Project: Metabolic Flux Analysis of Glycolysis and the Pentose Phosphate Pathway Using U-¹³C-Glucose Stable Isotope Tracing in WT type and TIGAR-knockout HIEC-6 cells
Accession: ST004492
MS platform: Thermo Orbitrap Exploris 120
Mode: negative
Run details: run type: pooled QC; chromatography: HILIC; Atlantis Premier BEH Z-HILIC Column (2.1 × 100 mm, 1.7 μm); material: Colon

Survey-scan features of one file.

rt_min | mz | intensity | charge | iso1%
6.36 | 199.851 | 5.0e5 | - | -
6.36 | 681.867 | 2.1e5 | - | -
6.36 | 254.900 | 1.9e5 | - | -
6.37 | 583.890 | 3.3e5 | 2 | 39
6.37 | 316.779 | 2.5e5 | - | -
6.37 | 134.047 | 9.0e5 | - | -
6.37 | 388.993 | 7.5e5 | 1 | 12
6.37 | 136.892 | 6.8e5 | - | -
6.37 | 682.865 | 5.6e5 | - | -
6.37 | 99.926 | 3.1e5 | - | -
6.37 | 289.068 | 2.9e5 | - | -
6.37 | 666.891 | 2.5e5 | 1 | 18
6.38 | 271.057 | 8.4e5 | 1 | 11
6.38 | 261.073 | 6.4e5 | 1 | 14
6.38 | 403.008 | 2.5e5 | - | -
6.38 | 402.011 | 2.2e5 | - | -
6.38 | 360.998 | 1.9e5 | - | -
6.39 | 275.089 | 4.1e5 | 1 | 15
6.40 | 141.017 | 8.5e5 | - | -
6.40 | 168.989 | 7.0e5 | - | -
6.40 | 376.043 | 5.3e5 | 1 | 11
6.40 | 199.851 | 4.7e5 | - | -
6.40 | 276.821 | 2.2e5 | - | -
6.41 | 192.911 | 1.2e6 | - | -
6.41 | 604.070 | 6.1e5 | 1 | 17
6.42 | 96.970 | 1.0e6 | - | -
6.43 | 158.939 | 3.9e5 | - | -
6.43 | 292.837 | 2.6e5 | - | -
6.44 | 176.895 | 1.0e6 | - | -
6.44 | 742.068 | 6.6e5 | 1 | 26
6.45 | 78.959 | 8.6e5 | - | -
6.45 | 136.892 | 7.8e5 | - | -
6.45 | 274.880 | 2.7e5 | - | -
6.45 | 168.989 | 6.3e5 | - | -
6.45 | 620.020 | 2.7e5 | 1 | 21
6.46 | 78.959 | 7.8e5 | - | -
6.46 | 177.903 | 3.8e5 | - | -
6.47 | 117.929 | 1.3e6 | - | -
6.48 | 118.927 | 3.2e5 | - | -
6.48 | 134.047 | 4.4e5 | - | -
6.48 | 89.024 | 2.4e5 | - | -
6.48 | 270.889 | 2.0e5 | - | -
6.49 | 99.926 | 3.2e5 | - | -
6.49 | 96.970 | 8.6e5 | - | -
6.50 | 213.908 | 1.8e5 | - | -
6.50 | 117.929 | 1.3e6 | - | -
6.50 | 136.892 | 7.4e5 | - | -
6.50 | 282.958 | 2.0e5 | - | -
6.50 | 192.911 | 1.4e6 | - | -
6.50 | 176.895 | 1.0e6 | - | -
6.50 | 236.953 | 8.2e5 | - | -
6.50 | 114.934 | 5.7e5 | - | -
6.51 | 114.934 | 4.5e5 | - | -
6.51 | 112.052 | 2.1e5 | - | -
6.52 | 141.017 | 1.2e6 | 1 | 6
6.52 | 78.959 | 7.3e5 | - | -
6.52 | 117.929 | 1.2e6 | - | -
6.52 | 177.903 | 3.6e5 | - | -
6.52 | 99.926 | 2.6e5 | - | -
6.53 | 196.904 | 3.3e5 | 1 | 19
6.53 | 199.851 | 1.9e5 | - | -
6.54 | 114.934 | 4.9e5 | - | -
6.55 | 96.970 | 8.1e5 | - | -
6.55 | 73.029 | 2.6e5 | - | -
6.55 | 175.025 | 6.5e5 | - | -
6.55 | 194.901 | 1.9e5 | - | -
6.56 | 157.014 | 7.2e5 | 1 | 10
6.57 | 175.025 | 8.6e5 | 1 | 8
6.57 | 711.029 | 2.2e5 | - | -
6.57 | 141.017 | 7.5e5 | - | -
6.58 | 117.929 | 7.6e5 | - | -
6.58 | 136.892 | 6.1e5 | - | -
6.58 | 316.890 | 3.5e5 | 1 | 20
6.58 | 168.989 | 7.1e5 | - | -
6.59 | 787.024 | 2.2e5 | 1 | 74
6.59 | 692.043 | 2.0e5 | 1 | 54
6.59 | 74.119 | 3.8e5 | - | -
6.59 | 689.046 | 1.1e6 | 1 | 70
6.59 | 158.939 | 8.2e5 | - | -
6.59 | 678.055 | 2.7e5 | - | -
6.59 | 680.052 | 1.9e5 | 2 | 57
6.59 | 690.545 | 1.9e5 | 1 | 37
6.60 | 554.123 | 6.3e5 | 1 | 17
6.60 | 73.029 | 3.3e5 | - | -
6.60 | 765.042 | 2.0e5 | 1 | 62
6.60 | 689.546 | 2.0e5 | - | -
6.60 | 667.564 | 7.2e5 | - | -
6.60 | 191.020 | 4.9e5 | - | -
6.60 | 678.555 | 4.5e5 | 2 | 100
6.60 | 201.071 | 3.0e5 | 1 | 24
6.61 | 650.095 | 5.2e5 | - | -
6.61 | 74.119 | 4.3e5 | - | -
6.61 | 662.085 | 2.5e5 | 2 | 48
6.61 | 696.522 | 1.9e5 | 2 | 77
6.61 | 202.079 | 1.1e6 | 1 | 15
6.61 | 78.959 | 7.1e5 | - | -
6.61 | 203.087 | 6.4e5 | - | -
6.61 | 661.087 | 2.7e5 | - | -
6.61 | 610.113 | 2.6e5 | - | -
6.61 | 74.340 | 2.1e5 | - | -
6.61 | 232.954 | 2.0e5 | - | -
6.61 | 273.092 | 1.9e5 | - | -
6.62 | 670.062 | 1.4e6 | 1 | 52
6.62 | 362.994 | 9.7e5 | 1 | 10
6.62 | 363.992 | 4.2e5 | - | -
6.62 | 985.131 | 2.5e5 | 2 | 89
6.62 | 538.022 | 2.4e5 | - | -
6.62 | 974.139 | 2.4e5 | 2 | 89
6.62 | 673.057 | 1.9e5 | - | -
6.62 | 334.026 | 1.4e6 | - | -
6.62 | 361.996 | 1.0e6 | - | -
6.62 | 128.035 | 7.9e5 | 1 | 10
6.62 | 168.989 | 7.4e5 | - | -
6.62 | 254.078 | 3.8e5 | - | -
6.62 | 631.059 | 3.4e5 | 1 | 30
6.62 | 74.230 | 2.3e5 | - | -
6.63 | 158.939 | 1.1e6 | - | -
6.63 | 338.049 | 8.8e5 | 1 | 13
6.63 | 668.563 | 5.5e5 | - | -
6.63 | 650.596 | 3.0e5 | 2 | 124
6.63 | 143.046 | 2.1e5 | - | -
6.63 | 306.077 | 1.2e6 | 1 | 13
6.63 | 306.067 | 1.0e6 | 2 | 19
6.63 | 78.959 | 9.3e5 | - | -
6.63 | 89.024 | 3.0e5 | - | -
6.63 | 111.009 | 2.6e5 | - | -
6.64 | 649.102 | 3.8e5 | - | -
6.64 | 296.063 | 3.6e5 | - | -
6.64 | 334.528 | 3.4e5 | - | -
6.64 | 335.024 | 3.2e5 | - | -
6.64 | 130.087 | 1.8e5 | - | -
6.64 | 656.112 | 2.2e5 | - | -
6.64 | 909.548 | 1.9e5 | - | -
6.64 | 133.014 | 4.0e5 | - | -
6.64 | 635.122 | 2.7e5 | 1 | 32
6.65 | 226.942 | 3.0e5 | - | -
6.65 | 661.587 | 2.3e5 | - | -
6.65 | 881.588 | 2.1e5 | 2 | 75
6.65 | 655.109 | 7.4e5 | - | -
6.65 | 178.884 | 4.2e5 | - | -
6.65 | 197.895 | 3.5e5 | - | -
6.65 | 677.090 | 2.1e5 | - | -
6.66 | 78.959 | 1.5e6 | - | -
6.66 | 442.017 | 4.5e5 | 1 | 14
6.66 | 603.472 | 2.5e5 | 2 | 100
6.67 | 275.017 | 6.1e5 | - | -
6.67 | 189.040 | 3.3e5 | - | -
6.67 | 266.900 | 2.4e5 | - | -
6.67 | 459.912 | 2.2e5 | - | -
6.67 | 268.937 | 1.9e5 | - | -
6.67 | 504.943 | 8.2e5 | - | -
6.67 | 274.872 | 6.3e5 | - | -
6.67 | 177.903 | 3.3e5 | - | -
6.67 | 586.503 | 2.6e5 | 2 | 57
6.67 | 427.852 | 2.1e5 | - | -
6.67 | 374.943 | 1.9e5 | - | -
6.68 | 402.995 | 7.4e5 | - | -
6.68 | 269.436 | 3.6e5 | 2 | 22
6.68 | 614.463 | 2.0e5 | 1 | 62
6.69 | 539.879 | 1.5e6 | 1 | 11
6.69 | 141.017 | 7.3e5 | - | -
6.69 | 599.900 | 4.3e5 | 1 | 46
6.69 | 114.934 | 3.9e5 | - | -
6.69 | 217.854 | 1.7e6 | 1 | 7
6.69 | 214.859 | 7.6e5 | - | -
6.69 | 96.970 | 6.7e5 | - | -
6.69 | 538.881 | 4.1e5 | - | -
6.69 | 218.852 | 4.0e5 | - | -
6.70 | 598.902 | 5.0e5 | - | -
6.70 | 111.020 | 3.9e5 | - | -
6.70 | 199.851 | 3.4e5 | - | -
6.70 | 196.904 | 3.1e5 | - | -
6.70 | 560.863 | 3.0e5 | - | -
6.70 | 99.926 | 2.8e5 | - | -
6.70 | 234.976 | 1.1e6 | - | -
6.70 | 117.929 | 1.1e6 | - | -
6.70 | 136.892 | 7.4e5 | - | -
6.70 | 561.861 | 6.5e5 | 1 | 17
6.70 | 114.934 | 5.1e5 | - | -
6.71 | 176.895 | 8.9e5 | - | -
6.71 | 526.925 | 2.2e5 | - | -
6.71 | 643.864 | 2.1e5 | - | -
6.71 | 194.901 | 2.1e5 | - | -
6.72 | 294.831 | 1.5e6 | 1 | 27
6.72 | 141.017 | 8.9e5 | - | -
6.72 | 192.911 | 1.3e6 | - | -
6.72 | 136.892 | 7.0e5 | - | -
6.73 | 117.929 | 1.3e6 | - | -
6.73 | 96.970 | 6.6e5 | - | -
6.74 | 114.934 | 5.4e5 | - | -
6.74 | 99.926 | 3.1e5 | - | -
6.75 | 141.017 | 9.6e5 | - | -
6.76 | 192.911 | 1.3e6 | - | -
6.76 | 117.929 | 1.3e6 | - | -
6.76 | 96.970 | 6.1e5 | - | -
6.76 | 135.895 | 2.9e5 | 1 | 8
6.76 | 270.889 | 2.0e5 | - | -
6.76 | 622.991 | 2.3e5 | 1 | 21
6.76 | 154.947 | 2.3e5 | - | -
6.77 | 601.009 | 5.2e5 | - | -
6.78 | 117.929 | 1.4e6 | - | -
6.78 | 192.911 | 1.3e6 | - | -
6.78 | 176.895 | 1.0e6 | - | -
6.78 | 96.970 | 6.1e5 | - | -
6.78 | 114.934 | 5.7e5 | - | -
6.78 | 131.083 | 3.7e5 | - | -
6.78 | 118.927 | 3.5e5 | - | -
6.78 | 173.104 | 1.1e6 | - | -
6.78 | 136.892 | 6.8e5 | - | -
6.79 | 177.903 | 4.5e5 | - | -
6.79 | 192.911 | 1.3e6 | - | -
6.79 | 176.895 | 9.8e5 | - | -
6.79 | 114.934 | 5.8e5 | - | -
6.79 | 158.939 | 4.2e5 | - | -
6.80 | 96.970 | 6.1e5 | - | -
6.80 | 154.947 | 4.0e5 | - | -
6.81 | 141.017 | 1.0e6 | - | -
6.81 | 196.904 | 3.3e5 | - | -
6.82 | 136.892 | 5.8e5 | - | -
6.82 | 154.947 | 7.0e5 | - | -
6.83 | 176.895 | 9.4e5 | - | -
6.83 | 134.895 | 1.4e6 | - | -
6.83 | 156.078 | 2.5e5 | 1 | 10
6.84 | 131.083 | 1.7e6 | 1 | 6
6.84 | 141.017 | 9.6e5 | - | -
6.84 | 293.063 | 2.7e5 | - | -
6.85 | 255.107 | 9.0e5 | 1 | 11
6.85 | 96.970 | 5.5e5 | - | -
6.85 | 369.198 | 6.9e5 | - | -
6.85 | 289.045 | 2.1e5 | - | -
6.86 | 78.959 | 4.7e5 | - | -
6.86 | 231.063 | 2.1e5 | - | -
6.87 | 154.947 | 6.9e5 | - | -
6.87 | 118.927 | 2.9e5 | - | -
6.87 | 112.052 | 2.0e5 | - | -
6.87 | 73.029 | 1.9e5 | - | -
6.87 | 96.970 | 5.2e5 | - | -
6.88 | 114.934 | 5.7e5 | - | -
6.88 | 290.043 | 3.3e5 | - | -
6.88 | 192.911 | 1.3e6 | - | -
6.88 | 141.017 | 1.2e6 | - | -
6.88 | 118.927 | 3.8e5 | - | -
6.89 | 117.929 | 1.3e6 | - | -
6.90 | 99.926 | 2.6e5 | - | -
6.90 | 154.947 | 5.6e5 | - | -
6.90 | 196.904 | 3.4e5 | - | -
6.91 | 134.047 | 2.5e5 | - | -
6.92 | 194.901 | 1.9e5 | - | -
6.92 | 118.927 | 3.6e5 | - | -
6.92 | 234.976 | 1.7e6 | - | -
6.92 | 117.929 | 1.3e6 | - | -
6.92 | 236.953 | 8.9e5 | - | -
6.92 | 114.934 | 5.8e5 | - | -
6.92 | 136.892 | 5.7e5 | - | -
6.92 | 99.926 | 2.4e5 | - | -
6.93 | 136.892 | 6.2e5 | - | -
6.94 | 176.895 | 1.0e6 | - | -
6.96 | 172.958 | 2.9e5 | - | -
6.96 | 192.911 | 1.3e6 | - | -
6.96 | 78.959 | 4.1e5 | - | -
6.97 | 176.895 | 9.1e5 | - | -
6.97 | 114.934 | 6.5e5 | - | -
6.98 | 96.970 | 4.9e5 | - | -
6.99 | 73.029 | 1.9e5 | - | -
6.99 | 99.926 | 2.8e5 | - | -
7.00 | 136.892 | 6.0e5 | - | -
7.00 | 78.959 | 3.7e5 | - | -
7.00 | 134.047 | 2.1e5 | - | -
7.01 | 117.929 | 1.4e6 | - | -
7.01 | 192.911 | 1.3e6 | - | -
7.01 | 141.017 | 1.4e6 | - | -
7.01 | 96.970 | 4.2e5 | - | -
7.01 | 118.927 | 3.6e5 | - | -
7.02 | 168.989 | 7.5e5 | - | -
7.02 | 236.971 | 7.2e5 | - | -
7.02 | 114.934 | 6.3e5 | - | -
7.03 | 172.958 | 2.5e5 | - | -
7.03 | 294.831 | 2.2e5 | - | -
7.05 | 117.929 | 1.4e6 | - | -
7.05 | 136.892 | 6.6e5 | - | -
7.05 | 154.947 | 4.0e5 | - | -
7.05 | 191.984 | 2.9e5 | - | -
7.05 | 176.895 | 9.5e5 | - | -
7.06 | 192.911 | 1.4e6 | - | -
7.07 | 118.927 | 3.3e5 | - | -
7.08 | 177.903 | 3.8e5 | - | -
7.09 | 114.934 | 5.8e5 | - | -
7.09 | 100.934 | 2.5e5 | - | -
7.09 | 146.102 | 2.3e5 | - | -
7.10 | 192.911 | 1.5e6 | - | -
7.10 | 117.929 | 1.3e6 | - | -
7.10 | 196.903 | 6.4e5 | - | -
7.10 | 158.939 | 3.0e5 | - | -
7.10 | 78.959 | 3.0e5 | - | -
7.11 | 100.934 | 4.8e5 | - | -
7.11 | 176.895 | 1.1e6 | - | -
7.11 | 322.058 | 5.5e5 | - | -
7.11 | 172.958 | 5.3e5 | - | -
7.11 | 177.903 | 3.8e5 | - | -
7.12 | 192.911 | 1.4e6 | - | -
7.12 | 154.947 | 7.7e5 | - | -
7.12 | 78.959 | 3.6e5 | - | -
7.12 | 98.949 | 2.4e5 | - | -
7.12 | 236.953 | 1.0e6 | 1 | 4
7.12 | 141.017 | 8.5e5 | - | -
7.12 | 114.934 | 6.1e5 | - | -
7.12 | 196.904 | 4.0e5 | - | -
7.12 | 166.984 | 2.7e5 | - | -
7.13 | 176.895 | 1.1e6 | - | -
7.13 | 100.934 | 4.9e5 | - | -
7.13 | 230.076 | 3.4e5 | - | -
7.13 | 131.083 | 2.5e5 | - | -
7.14 | 192.911 | 1.4e6 | - | -
7.14 | 133.014 | 3.5e5 | - | -
7.14 | 115.921 | 3.1e5 | - | -
7.14 | 196.994 | 2.4e5 | - | -
7.14 | 203.057 | 3.0e5 | - | -
7.14 | 407.145 | 2.4e5 | - | -
7.14 | 209.155 | 2.3e5 | - | -
7.15 | 313.186 | 6.8e5 | 1 | 15
7.15 | 408.142 | 4.3e5 | - | -
7.15 | 321.060 | 2.3e5 | - | -
7.15 | 134.047 | 2.0e5 | - | -
7.15 | 265.057 | 2.2e5 | - | -
7.15 | 192.911 | 1.4e6 | - | -
7.15 | 227.101 | 7.5e5 | 1 | 11
7.15 | 284.920 | 2.7e5 | - | -
7.15 | 261.039 | 2.0e5 | - | -
7.16 | 314.930 | 3.9e5 | - | -
7.16 | 166.984 | 2.4e5 | - | -
7.16 | 196.994 | 2.1e5 | - | -
7.17 | 192.911 | 1.4e6 | - | -
7.17 | 117.929 | 1.3e6 | - | -
7.17 | 236.953 | 1.0e6 | - | -
7.17 | 136.892 | 6.9e5 | - | -
7.17 | 172.958 | 5.7e5 | - | -
7.17 | 100.934 | 4.3e5 | - | -
7.17 | 194.900 | 2.1e5 | - | -
7.18 | 194.910 | 1.9e5 | - | -
7.18 | 96.970 | 4.2e5 | - | -
7.19 | 78.959 | 3.0e5 | - | -
7.19 | 176.895 | 1.1e6 | - | -
7.19 | 154.947 | 6.6e5 | - | -
7.19 | 158.939 | 3.9e5 | - | -
7.19 | 304.979 | 3.2e5 | - | -
7.20 | 118.927 | 3.8e5 | - | -
7.20 | 99.926 | 2.6e5 | - | -
7.20 | 134.047 | 2.0e5 | - | -
7.20 | 112.052 | 2.1e5 | - | -
7.21 | 117.929 | 1.3e6 | - | -
7.21 | 78.959 | 2.9e5 | - | -
7.21 | 194.912 | 2.1e5 | - | -
7.22 | 168.989 | 7.9e5 | - | -
7.23 | 177.903 | 4.2e5 | - | -
7.23 | 209.155 | 2.1e5 | - | -
7.23 | 154.947 | 5.7e5 | - | -
7.24 | 136.892 | 6.5e5 | - | -
7.24 | 172.958 | 3.4e5 | - | -
7.24 | 78.959 | 3.2e5 | - | -
7.24 | 99.926 | 3.0e5 | - | -
7.26 | 112.052 | 2.2e5 | - | -
7.27 | 96.970 | 4.2e5 | - | -
7.28 | 117.929 | 1.4e6 | - | -
7.28 | 192.911 | 1.3e6 | - | -
7.28 | 114.934 | 6.1e5 | - | -
7.29 | 112.052 | 2.2e5 | - | -
7.29 | 168.989 | 8.3e5 | - | -
7.29 | 196.904 | 3.5e5 | - | -
7.30 | 117.929 | 1.4e6 | - | -
7.30 | 236.953 | 8.2e5 | - | -
7.30 | 172.958 | 3.0e5 | - | -
7.31 | 168.989 | 8.0e5 | - | -
7.31 | 154.947 | 4.2e5 | - | -
7.31 | 78.959 | 3.0e5 | - | -
7.32 | 192.911 | 1.3e6 | - | -
7.32 | 118.927 | 3.4e5 | - | -
7.32 | 177.903 | 3.1e5 | - | -
7.34 | 176.895 | 1.0e6 | - | -
7.34 | 194.900 | 1.9e5 | - | -
7.34 | 192.911 | 1.2e6 | - | -
7.35 | 194.913 | 1.9e5 | - | -
7.36 | 154.947 | 3.7e5 | - | -
7.37 | 191.984 | 2.6e5 | - | -
7.37 | 196.904 | 3.6e5 | - | -
7.37 | 118.927 | 3.3e5 | - | -
7.37 | 112.052 | 1.9e5 | - | -
7.38 | 78.959 | 2.7e5 | - | -
7.38 | 168.989 | 7.9e5 | - | -
7.39 | 114.934 | 5.8e5 | - | -
7.39 | 99.926 | 2.4e5 | - | -
7.41 | 78.959 | 2.6e5 | - | -
7.42 | 236.870 | 2.1e5 | - | -
7.43 | 239.871 | 2.1e5 | - | -
7.44 | 114.934 | 5.8e5 | - | -
7.44 | 136.892 | 6.5e5 | - | -
7.44 | 237.871 | 3.6e5 | - | -
7.45 | 78.959 | 2.6e5 | - | -
7.45 | 238.870 | 3.8e5 | - | -
7.46 | 117.929 | 1.2e6 | - | -
7.46 | 192.911 | 1.0e6 | - | -
